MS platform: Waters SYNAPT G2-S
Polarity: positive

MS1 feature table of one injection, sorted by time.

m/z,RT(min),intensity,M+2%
506.843,11.23,2.3e2,-
235.133,11.23,2.2e2,-
177.113,11.28,5.0e2,-
488.871,11.28,3.9e2,-
172.153,11.28,3.7e2,-
465.170,11.28,3.2e2,-
165.139,11.28,3.2e2,-
231.145,11.28,3.1e2,-
761.563,11.28,2.9e2,-
682.789,11.28,2.4e2,-
672.768,11.28,1.9e2,-
611.421,11.36,1.6e3,-
367.151,11.36,8.7e2,-
582.862,11.36,8.0e2,-
220.111,11.36,5.8e2,-
504.844,11.36,5.0e2,-
260.898,11.36,4.9e2,-
610.187,11.36,4.1e2,-
134.097,11.36,3.7e2,-
178.097,11.36,3.1e2,-
471.237,11.36,2.8e2,-
642.818,11.36,2.7e2,-
123.100,11.36,2.7e2,-
844.781,11.36,2.6e2,-
608.944,11.42,7.5e2,-
178.134,11.42,4.4e2,-
127.087,11.42,3.8e2,-
175.097,11.42,2.3e2,-
181.110,11.42,2.2e2,-
333.094,11.48,5.7e2,-
640.818,11.48,4.9e2,-
452.832,11.48,4.3e2,-
776.792,11.48,4.1e2,-
588.805,11.48,3.5e2,-
189.052,11.48,3.4e2,-
190.134,11.48,3.1e2,-
327.251,11.48,3.1e2,-
493.224,11.48,2.5e2,-
448.882,11.48,2.0e2,-
137.107,11.56,9.4e2,-
247.167,11.56,7.0e2,-
139.087,11.56,4.7e2,-
286.951,11.56,4.5e2,-
376.217,11.56,3.3e2,-
171.063,11.56,3.1e2,-
262.113,11.56,2.8e2,-
207.098,11.56,2.7e2,-
165.047,11.56,2.6e2,-
185.115,11.61,7.3e2,-
262.182,11.61,3.2e2,-
677.434,11.69,1.6e3,-
179.064,11.69,1.3e3,-
637.964,11.69,6.0e2,-
148.112,11.69,5.0e2,-
166.086,11.69,4.5e2,-
135.092,11.69,4.1e2,-
259.094,11.69,2.9e2,-
107.967,11.69,2.8e2,-
464.858,11.69,2.8e2,-
831.685,11.69,2.7e2,-
838.836,11.69,2.7e2,-
719.518,11.69,2.5e2,-
308.205,11.69,2.5e2,-
422.883,11.69,2.4e2,-
380.897,11.69,2.3e2,-
386.840,11.69,1.8e2,-
357.147,11.75,1.8e3,-
640.440,11.75,1.1e3,-
301.162,11.75,1.0e3,-
354.285,11.75,6.7e2,-
104.071,11.75,3.5e2,-
199.096,11.75,3.5e2,-
447.894,11.75,3.2e2,-
166.133,11.75,3.0e2,-
291.157,11.75,3.0e2,-
441.107,11.75,2.9e2,-
207.124,11.75,2.5e2,-
220.207,11.75,2.1e2,-
315.177,11.83,1.1e3,-
373.121,11.83,9.6e2,-
152.118,11.83,6.5e2,-
425.133,11.83,5.7e2,-
359.203,11.83,4.3e2,-
175.124,11.83,3.9e2,-
259.153,11.83,3.8e2,-
614.808,11.83,3.0e2,-
192.138,11.83,2.7e2,-
164.082,11.83,2.6e2,-
803.643,11.83,2.1e2,-
136.112,11.89,1.1e3,-
382.316,11.89,5.0e2,-
389.094,11.89,4.7e2,-
313.234,11.89,4.7e2,-
682.797,11.89,4.4e2,-
161.108,11.89,4.2e2,-
194.130,11.89,3.9e2,-
133.076,11.89,3.9e2,-
251.126,11.89,3.2e2,-
454.830,11.89,3.2e2,-
299.148,11.89,2.5e2,-
356.191,11.89,2.3e2,-
201.073,11.94,1.4e3,-
469.328,11.94,7.1e2,-
289.123,11.94,4.6e2,-
165.102,11.94,4.2e2,-
192.113,11.94,2.3e2,-
355.152,12.02,8.6e2,-
485.301,12.02,6.6e2,-
682.803,12.02,3.9e2,-
163.123,12.02,3.9e2,-
191.129,12.02,3.8e2,-
188.118,12.02,3.5e2,-
766.755,12.02,3.4e2,-
413.323,12.02,2.8e2,-
166.950,12.02,2.6e2,-
398.240,12.02,2.4e2,-
272.155,12.02,2.4e2,-
206.191,12.02,2.3e2,-
231.099,12.02,2.2e2,-
740.758,12.02,1.7e2,-
136.087,12.08,5.5e2,-
285.131,12.08,5.2e2,-
139.123,12.08,4.7e2,-
289.068,12.08,3.7e2,-
232.170,12.08,2.9e2,-
792.768,12.08,2.8e2,-
154.098,12.08,2.5e2,-
174.092,12.08,1.9e2,-
189.114,12.16,5.6e2,-
274.170,12.16,5.5e2,-
421.147,12.16,3.8e2,-
360.362,12.16,3.7e2,-
724.782,12.16,3.6e2,-
776.793,12.16,3.3e2,-
204.124,12.16,3.2e2,-
151.098,12.16,2.7e2,-
181.134,12.16,2.1e2,-
179.118,12.22,4.5e2,-
336.128,12.22,2.8e2,-
272.191,12.22,2.6e2,-
345.186,12.22,2.4e2,-
138.103,12.29,1.2e3,-
381.109,12.29,8.5e2,-
355.069,12.29,5.9e2,-
164.118,12.29,5.6e2,-
273.131,12.29,4.7e2,-
750.787,12.29,4.3e2,-
175.098,12.29,3.4e2,-
557.096,12.29,2.9e2,-
206.129,12.29,2.7e2,-
184.114,12.29,2.4e2,-
667.832,12.29,2.1e2,-
279.193,12.29,1.8e2,-
123.092,12.35,1.7e3,-
633.112,12.35,1.6e3,-
787.580,12.35,5.2e2,-
354.893,12.35,3.4e2,-
162.112,12.35,2.9e2,-
349.181,12.35,2.7e2,-
369.298,12.35,2.6e2,-
247.168,12.41,5.3e2,-
829.721,12.41,2.5e2,-
125.108,12.49,1.4e3,-
332.331,12.49,1.2e3,-
174.128,12.49,1.1e3,-
215.089,12.49,9.5e2,-
150.103,12.49,7.5e2,-
175.132,12.49,6.2e2,-
259.116,12.49,5.2e2,-
831.678,12.49,3.9e2,-
151.086,12.49,3.9e2,-
385.292,12.49,3.8e2,-
172.112,12.49,2.8e2,-
122.071,12.49,2.7e2,-
138.092,12.49,2.6e2,-
259.078,12.49,2.5e2,-
153.112,12.49,2.5e2,-
395.239,12.49,2.5e2,-
162.103,12.55,7.9e2,-
329.193,12.55,5.2e2,-
600.667,12.55,4.7e2,-
333.151,12.55,4.1e2,-
580.673,12.55,3.6e2,-
595.343,12.55,3.5e2,-
634.648,12.55,3.3e2,-
619.974,12.55,2.4e2,-
761.565,12.62,7.1e2,-
586.328,12.62,5.6e2,-
257.100,12.62,4.4e2,-
571.319,12.62,3.8e2,-
293.172,12.62,3.6e2,-
520.820,12.62,3.5e2,-
178.159,12.62,3.1e2,-
187.145,12.62,2.9e2,-
609.261,12.62,2.6e2,-
230.248,12.68,1.0e3,-
151.123,12.68,5.2e2,-
149.108,12.68,5.2e2,-
556.981,12.68,4.5e2,-
536.644,12.68,4.2e2,-
